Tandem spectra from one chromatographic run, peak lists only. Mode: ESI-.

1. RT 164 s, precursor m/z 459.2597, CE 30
m/z = 59.0139 | int = 100; m/z = 266.2641 | int = 32; m/z = 277.7951 | int = 36; m/z = 454.0202 | int = 33

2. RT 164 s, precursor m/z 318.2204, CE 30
m/z = 59.0139 | int = 100; m/z = 64.1467 | int = 18; m/z = 86.3743 | int = 18; m/z = 111.0563 | int = 18; m/z = 236.9719 | int = 17

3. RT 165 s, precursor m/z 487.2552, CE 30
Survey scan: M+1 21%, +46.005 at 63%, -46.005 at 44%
m/z = 59.0139 | int = 30; m/z = 63.9624 | int = 30; m/z = 87.0088 | int = 16; m/z = 177.0954 | int = 100

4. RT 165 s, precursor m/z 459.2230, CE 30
m/z = 50.0145 | int = 29; m/z = 59.0139 | int = 100; m/z = 78.9191 | int = 38; m/z = 80.9167 | int = 56; m/z = 87.0087 | int = 45; m/z = 97.0655 | int = 36; m/z = 240.7299 | int = 29

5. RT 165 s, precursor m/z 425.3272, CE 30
m/z = 64.3427 | int = 32; m/z = 91.7132 | int = 31; m/z = 99.1984 | int = 32; m/z = 425.3280 | int = 100

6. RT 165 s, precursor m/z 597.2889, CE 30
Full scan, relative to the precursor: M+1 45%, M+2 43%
m/z = 95.8405 | int = 87; m/z = 124.7178 | int = 91; m/z = 138.4182 | int = 92; m/z = 198.0405 | int = 88; m/z = 276.5300 | int = 80; m/z = 475.2390 | int = 100

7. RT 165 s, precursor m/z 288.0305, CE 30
m/z = 59.0138 | int = 100; m/z = 81.0202 | int = 6; m/z = 129.8595 | int = 5; m/z = 203.9751 | int = 11; m/z = 227.9737 | int = 17; m/z = 231.0351 | int = 6; m/z = 268.8104 | int = 6

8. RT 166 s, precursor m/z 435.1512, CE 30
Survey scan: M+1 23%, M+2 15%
m/z = 59.0138 | int = 7; m/z = 185.1429 | int = 2; m/z = 351.0562 | int = 2; m/z = 419.1212 | int = 4; m/z = 435.1518 | int = 100

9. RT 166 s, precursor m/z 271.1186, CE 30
m/z = 59.0139 | int = 28; m/z = 87.0089 | int = 49; m/z = 271.1206 | int = 100

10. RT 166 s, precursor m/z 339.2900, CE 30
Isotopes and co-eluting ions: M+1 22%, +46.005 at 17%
m/z = 92.9704 | int = 5; m/z = 339.2909 | int = 100

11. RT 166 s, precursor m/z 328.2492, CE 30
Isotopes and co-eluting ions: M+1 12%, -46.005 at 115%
m/z = 59.0137 | int = 100; m/z = 79.3339 | int = 49; m/z = 134.6723 | int = 47

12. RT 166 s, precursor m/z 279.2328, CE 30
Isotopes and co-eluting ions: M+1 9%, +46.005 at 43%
m/z = 50.2684 | int = 8; m/z = 279.2326 | int = 100

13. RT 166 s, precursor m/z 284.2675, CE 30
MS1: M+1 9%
m/z = 59.0139 | int = 14; m/z = 74.9956 | int = 13; m/z = 87.0085 | int = 17; m/z = 249.8929 | int = 10; m/z = 284.2680 | int = 100

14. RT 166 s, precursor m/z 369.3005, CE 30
m/z = 59.0139 | int = 46; m/z = 113.0040 | int = 18; m/z = 187.8476 | int = 20; m/z = 358.7986 | int = 19; m/z = 369.3043 | int = 100

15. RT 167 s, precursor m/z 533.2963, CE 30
m/z = 59.0138 | int = 100; m/z = 87.0090 | int = 94; m/z = 101.0582 | int = 97; m/z = 182.2038 | int = 98; m/z = 189.8725 | int = 85; m/z = 390.8311 | int = 82

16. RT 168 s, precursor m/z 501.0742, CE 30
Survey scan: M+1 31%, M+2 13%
m/z = 59.0140 | int = 26; m/z = 166.9206 | int = 7; m/z = 175.7840 | int = 8; m/z = 204.2029 | int = 9; m/z = 235.8938 | int = 8; m/z = 253.8915 | int = 7; m/z = 284.9741 | int = 50; m/z = 305.2508 | int = 23; m/z = 353.0378 | int = 49; m/z = 485.0482 | int = 14; m/z = 501.0761 | int = 100

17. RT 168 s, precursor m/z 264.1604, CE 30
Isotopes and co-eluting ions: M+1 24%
m/z = 94.8991 | int = 9; m/z = 103.8675 | int = 10; m/z = 138.8374 | int = 10; m/z = 194.8296 | int = 11; m/z = 264.1598 | int = 100

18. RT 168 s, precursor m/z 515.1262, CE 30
m/z = 59.0139 | int = 51; m/z = 120.0908 | int = 24; m/z = 213.1488 | int = 29; m/z = 225.0088 | int = 100; m/z = 293.0708 | int = 93; m/z = 426.8101 | int = 22

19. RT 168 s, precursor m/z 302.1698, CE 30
m/z = 57.0139 | int = 2; m/z = 59.0139 | int = 3; m/z = 123.0349 | int = 2; m/z = 165.7932 | int = 3; m/z = 218.0734 | int = 7; m/z = 229.0880 | int = 2; m/z = 286.1372 | int = 3; m/z = 302.1677 | int = 100

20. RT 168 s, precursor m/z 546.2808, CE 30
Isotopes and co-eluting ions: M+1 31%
m/z = 61.9885 | int = 7; m/z = 83.8735 | int = 7; m/z = 267.2330 | int = 100; m/z = 417.9504 | int = 5; m/z = 445.3090 | int = 6; m/z = 464.2781 | int = 18; m/z = 522.6774 | int = 6

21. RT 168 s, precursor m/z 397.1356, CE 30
m/z = 59.0140 | int = 21; m/z = 198.8209 | int = 8; m/z = 218.9265 | int = 8; m/z = 225.0080 | int = 100

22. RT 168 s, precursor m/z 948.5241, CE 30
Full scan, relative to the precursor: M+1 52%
m/z = 180.1297 | int = 54; m/z = 301.2177 | int = 100; m/z = 619.8127 | int = 54; m/z = 662.3353 | int = 53

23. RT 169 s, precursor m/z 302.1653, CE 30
m/z = 59.0138 | int = 4; m/z = 80.8988 | int = 2; m/z = 87.0086 | int = 2; m/z = 217.0719 | int = 4; m/z = 218.0738 | int = 6; m/z = 286.1365 | int = 6; m/z = 302.1681 | int = 100

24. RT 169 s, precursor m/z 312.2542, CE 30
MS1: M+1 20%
m/z = 59.0138 | int = 79; m/z = 70.0298 | int = 100; m/z = 78.0113 | int = 36; m/z = 87.0090 | int = 41; m/z = 126.1668 | int = 41; m/z = 223.2086 | int = 66; m/z = 249.2221 | int = 38

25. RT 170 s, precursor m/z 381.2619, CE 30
m/z = 59.0137 | int = 100; m/z = 217.0037 | int = 29; m/z = 299.2598 | int = 91; m/z = 315.2223 | int = 12

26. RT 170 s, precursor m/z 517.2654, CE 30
m/z = 59.0139 | int = 100; m/z = 61.9883 | int = 41; m/z = 99.0678 | int = 47; m/z = 100.9346 | int = 47; m/z = 154.8932 | int = 40

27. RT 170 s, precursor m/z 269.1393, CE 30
m/z = 72.9926 | int = 100

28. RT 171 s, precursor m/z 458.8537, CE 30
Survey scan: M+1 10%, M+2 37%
m/z = 59.0138 | int = 71; m/z = 78.0681 | int = 4; m/z = 78.9187 | int = 52; m/z = 80.9167 | int = 100; m/z = 255.2354 | int = 5; m/z = 284.9756 | int = 6; m/z = 435.1951 | int = 5; m/z = 436.9448 | int = 6

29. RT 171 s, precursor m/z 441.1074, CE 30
m/z = 59.0140 | int = 26; m/z = 334.2850 | int = 13; m/z = 357.0147 | int = 25; m/z = 396.2982 | int = 68; m/z = 425.0760 | int = 100

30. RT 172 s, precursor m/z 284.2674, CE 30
m/z = 57.0347 | int = 10; m/z = 260.9442 | int = 9; m/z = 284.2665 | int = 100

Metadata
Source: Caenorhabditis elegans
MS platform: Thermo Orbitrap ID-X Tribrid
Sample: method: negative mode lipidomics, C18; material: whole worms (day 1 adults); medium: NGM plates with OP50, 51 mM NaCl; genotype: wild type; time: day 1 adult; chromatography: Reversed phase; Thermo Accucore Vanquish C18+ UHPLC (100 x 2.1mm, 1.5um)
Dataset: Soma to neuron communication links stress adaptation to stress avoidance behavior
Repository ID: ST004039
